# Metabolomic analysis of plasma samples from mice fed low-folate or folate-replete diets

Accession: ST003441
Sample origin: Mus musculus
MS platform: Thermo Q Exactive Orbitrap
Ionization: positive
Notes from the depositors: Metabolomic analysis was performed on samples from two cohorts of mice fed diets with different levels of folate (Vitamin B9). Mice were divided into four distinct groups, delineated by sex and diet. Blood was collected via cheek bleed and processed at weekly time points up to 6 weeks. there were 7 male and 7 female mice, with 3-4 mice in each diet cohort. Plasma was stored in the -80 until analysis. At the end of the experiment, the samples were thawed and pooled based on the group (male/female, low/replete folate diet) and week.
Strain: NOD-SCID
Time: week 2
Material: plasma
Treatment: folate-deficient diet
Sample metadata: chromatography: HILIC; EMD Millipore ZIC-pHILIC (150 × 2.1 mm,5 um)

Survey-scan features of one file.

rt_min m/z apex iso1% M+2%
0.14 151.098 2.7e5 - -
0.14 153.114 2.4e5 - -
0.20 135.097 4.2e5 - -
0.26 103.087 3.2e5 - -
0.32 212.081 1.1e5 - -
0.34 85.076 5.2e5 - -
0.38 95.060 9.5e5 - -
0.38 212.105 2.5e5 - -
0.40 135.109 2.1e5 - -
0.40 212.110 1.2e5 - -
0.44 212.014 1.2e5 - -
0.52 103.087 4.7e5 - -
0.52 111.092 1.5e5 - -
0.52 212.081 1.2e5 - -
0.54 135.061 2.3e5 - -
0.56 212.015 1.3e5 - -
0.68 85.076 6.0e5 - -
0.68 212.013 1.3e5 - -
0.72 95.060 9.6e5 - -
0.72 135.107 4.4e5 - -
0.72 212.106 2.8e5 - -
0.72 212.082 1.1e5 - -
0.74 238.199 1.2e5 - -
0.78 212.104 2.4e5 - -
0.80 85.076 1.3e6 - -
0.80 103.087 5.0e5 - -
0.80 98.071 4.8e5 - -
0.80 163.098 1.2e5 - -
0.80 87.055 1.0e5 - -
0.80 212.016 9.5e4 - -
0.82 95.060 9.3e5 - -
0.82 135.061 1.8e5 - -
0.84 135.096 3.8e5 - -
0.90 111.092 2.5e5 - -
0.92 139.098 8.8e4 - -
0.96 85.076 7.2e5 - -
0.96 137.082 1.8e5 - -
0.98 128.082 2.0e5 - -
0.98 212.109 1.2e5 - -
0.98 115.087 8.9e4 - -
1.00 135.097 3.7e5 - -
1.00 103.955 2.1e5 - -
1.00 212.178 1.4e5 - -
1.06 135.144 1.7e5 - -
1.08 95.060 9.3e5 - -
1.10 112.087 1.0e6 - -
1.10 126.103 5.3e5 - -
1.10 151.098 2.5e5 - -
1.10 100.076 2.5e5 - -
1.10 122.071 1.9e5 - -
1.10 172.072 1.6e5 - -
1.10 137.082 1.5e5 - -
1.10 149.082 9.8e4 - -
1.12 111.092 2.5e5 - -
1.12 153.114 1.8e5 - -
1.12 138.103 1.0e5 - -
1.16 135.143 2.5e5 - -
1.22 135.097 3.3e5 - -
1.30 103.087 6.2e5 - -
1.30 98.071 4.1e5 - -
1.30 157.084 2.7e5 - -
1.30 110.071 2.6e5 - -
1.30 101.071 2.5e5 - -
1.30 135.060 2.5e5 - -
1.30 97.076 1.9e5 - -
1.30 84.056 1.6e5 - -
1.32 135.096 4.1e5 - -
1.32 212.012 1.5e5 - -
1.32 212.109 9.5e4 - -
1.34 235.913 2.6e5 - -
1.36 233.915 2.9e5 - -
1.38 151.097 2.3e5 - -
1.42 212.106 3.0e5 - -
1.42 211.181 1.1e5 - -
1.46 109.101 1.9e5 - -
1.48 212.086 3.3e5 - -
1.50 84.283 9.5e5 - -
1.50 603.535 4.9e5 38 -
1.50 575.504 4.5e5 - -
1.50 601.518 3.2e5 - -
1.50 337.273 2.9e5 - -
1.52 599.503 1.2e6 46 -
1.52 876.557 1.0e6 - -
1.52 878.568 5.5e5 - -
1.52 625.517 4.6e5 56 -
1.52 859.530 3.8e5 - -
1.52 98.373 2.4e5 - -
1.54 723.540 1.2e6 75 -
1.54 752.561 1.1e6 66 -
1.54 84.394 1.0e6 - -
1.54 764.520 9.5e5 - -
1.54 674.286 7.8e5 - -
1.54 614.446 5.8e5 - -
1.54 658.291 4.0e5 - -
1.54 85.076 3.9e5 - -
1.56 92.508 6.6e5 - -
1.56 672.489 5.2e5 - -
1.56 782.083 4.0e5 - -
1.56 702.010 3.2e5 - -
1.56 654.331 3.2e5 - -
1.56 201.641 2.3e5 - -
1.58 770.566 1.2e6 - -
1.58 769.591 1.1e6 40 -
1.58 766.572 1.0e6 - -
1.58 491.374 7.2e5 47 -
1.58 754.535 6.4e5 58 -
1.58 86.727 5.8e5 - -
1.58 87.397 5.8e5 - -
1.58 740.521 5.7e5 - -
1.58 766.536 5.7e5 - -
1.58 858.596 5.1e5 - -
1.58 807.649 4.8e5 - -
1.58 748.525 4.7e5 - -
1.58 371.101 3.7e5 - -
1.58 790.537 3.4e5 - -
1.58 643.969 3.1e5 - -
1.58 89.394 2.1e5 - -
1.60 520.395 1.2e6 50 -
1.60 768.551 7.6e5 - -
1.60 778.535 7.0e5 - -
1.60 794.568 6.8e5 - -
1.60 731.539 5.0e5 - -
1.60 430.380 4.6e5 - -
1.60 759.110 4.3e5 - -
1.60 86.838 2.7e5 - -
1.60 90.401 2.4e5 - -
1.60 92.619 2.4e5 - -
1.62 828.551 9.6e5 62 -
1.62 818.604 8.3e5 - -
1.62 790.573 7.1e5 - -
1.62 747.572 5.9e5 - -
1.62 84.061 5.4e5 - -
1.64 795.607 1.1e6 - -
1.64 87.061 1.0e6 - -
1.64 89.728 8.7e5 - -
1.64 684.201 8.2e5 54 -
1.64 792.552 7.8e5 - -
1.64 821.587 7.4e5 65 -
1.64 399.250 6.6e5 - -
1.64 92.508 6.6e5 - -
1.64 857.584 6.5e5 - -
1.64 821.623 5.3e5 - -
1.64 810.677 5.2e5 - -
1.64 767.540 4.2e5 - -
1.64 195.641 4.1e5 - -
1.64 89.840 3.6e5 - -
1.64 369.351 3.6e5 - -
1.66 92.844 8.4e5 - -
1.66 312.326 8.4e5 - -
1.66 860.613 7.9e5 - -
1.66 90.064 7.8e5 - -
1.66 89.953 7.7e5 - -
1.66 742.573 6.8e5 - -
1.66 767.576 6.8e5 - -
1.66 758.219 4.7e5 - -
1.66 742.538 4.6e5 - -
1.66 610.183 4.4e5 - -
1.66 223.064 4.2e5 - -
1.66 297.082 4.0e5 - -
1.68 392.254 8.9e5 - -
1.68 90.290 8.3e5 - -
1.68 745.557 6.7e5 - -
1.68 791.576 6.0e5 - -
1.68 759.124 5.3e5 125 -
1.68 189.641 5.2e5 - -
1.68 819.607 4.4e5 - -
1.68 90.401 4.0e5 - -
1.68 247.242 4.0e5 - -
1.68 119.086 2.3e5 - -
1.69 744.588 1.0e6 - -
1.69 759.499 8.2e5 - -
1.69 87.509 8.0e5 - -
1.69 796.617 7.9e5 - -
1.69 264.240 7.9e5 - -
1.69 299.258 7.4e5 - -
1.69 87.173 5.8e5 - -
1.69 765.524 5.0e5 - -
1.69 87.621 4.7e5 - -
1.69 84.731 3.3e5 - -
1.71 798.597 1.1e6 51 -
1.71 730.535 1.1e6 - -
1.71 797.586 1.0e6 - -
1.71 321.242 1.0e6 - -
1.71 84.731 5.5e5 - -
1.71 87.622 5.4e5 - -
1.71 861.615 4.9e5 - -
1.71 92.620 3.6e5 - -
1.71 90.288 3.4e5 - -
1.73 346.168 1.3e6 - -
1.73 265.252 1.1e6 - -
1.73 563.551 1.0e6 - -
1.73 278.248 9.4e5 - -
1.73 315.174 8.1e5 - -
1.73 421.317 7.7e5 - -
1.73 184.069 7.3e5 - -
1.73 771.571 6.8e5 - -
1.73 84.506 6.7e5 - -
1.73 862.628 6.0e5 - -
1.73 775.601 4.2e5 - -
1.73 87.734 3.3e5 - -
1.73 267.172 3.1e5 - -
1.75 327.008 9.5e5 - -
1.75 824.614 7.1e5 - -
1.75 305.247 6.0e5 - -
1.77 303.232 1.3e6 - -
1.77 415.211 1.2e6 - -
1.77 329.005 1.1e6 - -
1.77 820.619 6.1e5 - -
1.77 245.226 4.5e5 - -
1.79 171.138 9.0e5 - -
1.79 566.322 8.8e5 - -
1.79 299.139 8.6e5 - -
1.79 453.368 8.6e5 - -
1.79 811.665 7.2e5 - -
1.79 502.331 6.5e5 - -
1.79 536.372 5.9e5 - -
1.81 254.248 8.0e5 - -
1.81 221.154 6.6e5 - -
1.81 573.374 6.0e5 - -
1.81 277.216 5.8e5 - -
1.81 92.731 5.3e5 - -
1.81 229.199 4.2e5 - -
1.83 480.309 9.6e5 36 -
1.83 483.363 6.5e5 - -
1.83 427.360 6.4e5 - -
1.83 130.587 3.1e5 - -
1.85 184.069 9.3e5 - -
1.85 101.096 7.4e5 - -
1.85 90.176 5.8e5 - -
1.85 71.072 5.7e5 - -
1.85 211.169 4.0e5 - -
1.85 131.091 3.6e5 - -
1.87 80.049 9.5e5 - -
1.87 97.101 9.0e5 - -
1.87 424.342 8.6e5 - -
1.87 813.680 6.2e5 - -
1.87 104.107 5.9e5 - -
1.89 496.388 1.2e6 - -
1.89 158.154 1.1e6 - -
1.89 372.310 9.5e5 - -
1.89 768.550 8.0e5 - -
1.89 479.296 7.4e5 - -
1.89 504.344 7.0e5 - -
1.89 84.619 5.7e5 - -
1.89 887.561 4.7e5 - -
1.89 480.344 4.1e5 - -
1.89 207.159 3.9e5 - -
1.89 153.091 2.7e5 - -
1.90 269.099 1.2e6 30 -
1.90 124.083 7.5e5 - -
1.90 98.984 6.1e5 - -
1.90 521.303 4.9e5 - -
1.90 258.110 3.7e5 - -
1.90 172.170 3.5e5 - -
1.92 89.729 7.2e5 - -
1.92 192.138 6.8e5 - -
1.92 496.040 6.2e5 - -
1.92 284.186 6.1e5 - -
1.92 175.148 4.4e5 - -
1.92 520.020 4.2e5 - -
1.94 101.060 1.2e6 - -
1.94 237.148 1.2e6 - -
1.94 254.211 1.1e6 - -
1.94 478.329 9.2e5 - -
1.94 113.060 9.2e5 - -
1.94 163.133 8.9e5 - -
1.94 992.674 8.8e5 - -
1.94 508.376 8.7e5 - -
1.94 104.105 7.5e5 - -
1.94 272.222 7.0e5 - -
1.94 214.180 5.8e5 - -
1.94 766.572 4.8e5 - -
1.94 92.844 3.7e5 - -
1.94 123.080 3.6e5 - -
1.96 255.159 8.7e5 - -
1.96 496.630 8.7e5 - -
1.96 520.652 6.0e5 - -
1.96 187.126 5.3e5 - -
1.96 265.180 4.9e5 - -
1.96 220.133 4.6e5 - -
1.96 166.026 3.2e5 - -
1.96 200.165 2.6e5 - -
1.98 398.326 9.5e5 - -
1.98 184.069 8.8e5 - -
1.98 233.102 3.9e5 - -
1.98 133.101 2.7e5 - -
2.00 112.087 9.3e5 - -
2.00 476.306 8.4e5 - -
2.00 368.279 6.1e5 - -
2.00 540.366 5.5e5 - -
2.00 283.190 4.7e5 - -
2.00 839.632 4.5e5 - -
2.00 304.154 4.3e5 - -
2.00 564.358 4.3e5 - -
2.00 86.095 3.9e5 - -
2.00 237.169 3.9e5 - -
2.02 512.335 1.3e6 - -
2.02 628.382 4.2e5 - -
2.02 102.055 4.0e5 - -
2.04 179.128 1.1e6 - -
2.04 166.144 1.0e6 - -
2.04 87.063 8.0e5 - -
2.04 166.063 5.0e5 - -
2.04 798.598 4.6e5 - -
2.06 216.196 1.1e6 - -
2.06 344.279 6.3e5 - -
2.06 90.177 5.5e5 - -
2.06 183.102 3.9e5 - -
2.06 240.196 3.3e5 - -
2.06 92.844 2.3e5 - -
2.08 343.295 1.0e6 - -
2.08 323.206 6.0e5 - -
2.08 478.321 4.4e5 - -
2.08 124.112 4.2e5 - -
2.08 791.621 4.0e5 - -
2.08 342.263 3.9e5 - -
2.08 245.175 3.4e5 - -
2.08 285.094 2.8e5 - -
2.08 121.101 2.7e5 - -
2.10 200.128 1.2e6 - -
2.10 163.148 8.1e5 - -
2.10 181.159 6.7e5 - -
2.10 209.154 4.0e5 - -
2.10 84.731 2.7e5 - -
2.12 277.181 1.3e6 - -
2.12 84.283 1.1e6 - -
2.12 593.333 5.6e5 - -
2.13 91.075 1.3e6 - -
2.13 157.084 1.2e6 - -
2.13 107.070 1.1e6 - -
2.13 428.302 1.0e6 - -
2.13 158.118 9.8e5 - -
2.13 83.060 9.8e5 - -
2.13 211.144 8.9e5 - -
2.13 316.248 5.8e5 - -
2.13 90.177 4.8e5 - -
2.13 146.118 4.2e5 - -
2.13 862.629 4.0e5 - -
2.15 115.075 5.9e5 - -
2.15 628.537 5.2e5 - -
2.15 167.107 4.8e5 - -
2.17 314.232 1.0e6 - -
2.17 192.160 9.5e5 - -
2.17 290.232 7.7e5 - -
2.17 123.117 6.1e5 - -
2.17 197.128 5.6e5 - -
2.17 128.107 5.2e5 - -
2.17 214.144 5.1e5 - -
2.17 102.090 4.7e5 - -
2.19 310.201 1.2e6 - -
2.19 177.112 1.1e6 - -
2.19 240.159 8.6e5 - -
2.19 84.044 6.3e5 - -
2.19 92.008 6.0e5 - -
2.19 106.086 5.8e5 - -
2.19 829.753 5.5e5 - -
2.19 426.321 4.7e5 - -
2.19 619.163 4.5e5 - -
2.19 131.070 4.1e5 - -
2.19 180.102 3.9e5 - -
2.19 109.101 3.7e5 - -
2.19 170.154 3.5e5 - -
2.19 92.007 3.3e5 - -
2.19 91.970 2.3e5 - -
2.19 137.096 2.2e5 - -
2.19 92.638 1.9e5 - -
2.21 172.097 1.1e6 - -
2.21 176.092 1.0e6 - -
2.21 200.092 1.0e6 - -
2.21 168.066 8.3e5 - -
2.21 158.081 6.8e5 - -
2.21 189.113 6.3e5 - -
2.21 91.971 4.7e5 - -
2.21 92.045 4.3e5 - -
2.21 801.617 3.9e5 - -
2.21 231.170 3.5e5 - -
2.21 118.065 3.1e5 - -
2.21 151.112 2.8e5 - -
2.21 92.639 2.4e5 - -
2.23 231.143 3.0e5 - -
2.23 828.550 2.8e5 - -
2.23 92.082 2.2e5 - -
2.25 327.008 3.2e5 - -
2.25 80.049 3.1e5 - -
2.25 816.640 2.8e5 - -
2.25 705.580 2.7e5 - -
2.25 742.573 2.1e5 - -
2.25 820.619 2.1e5 - -
2.25 370.354 1.5e5 - -
2.27 166.098 7.7e5 - -
2.27 621.313 5.2e5 - -
2.27 798.597 3.1e5 - -
2.27 744.553 2.8e5 - -
2.27 814.686 2.4e5 - -
2.27 707.427 2.2e5 - -
2.27 636.555 2.0e5 - -
2.27 87.734 1.6e5 - -
2.29 217.106 2.9e5 - -
2.29 87.623 2.6e5 - -
2.29 244.227 1.8e5 - -
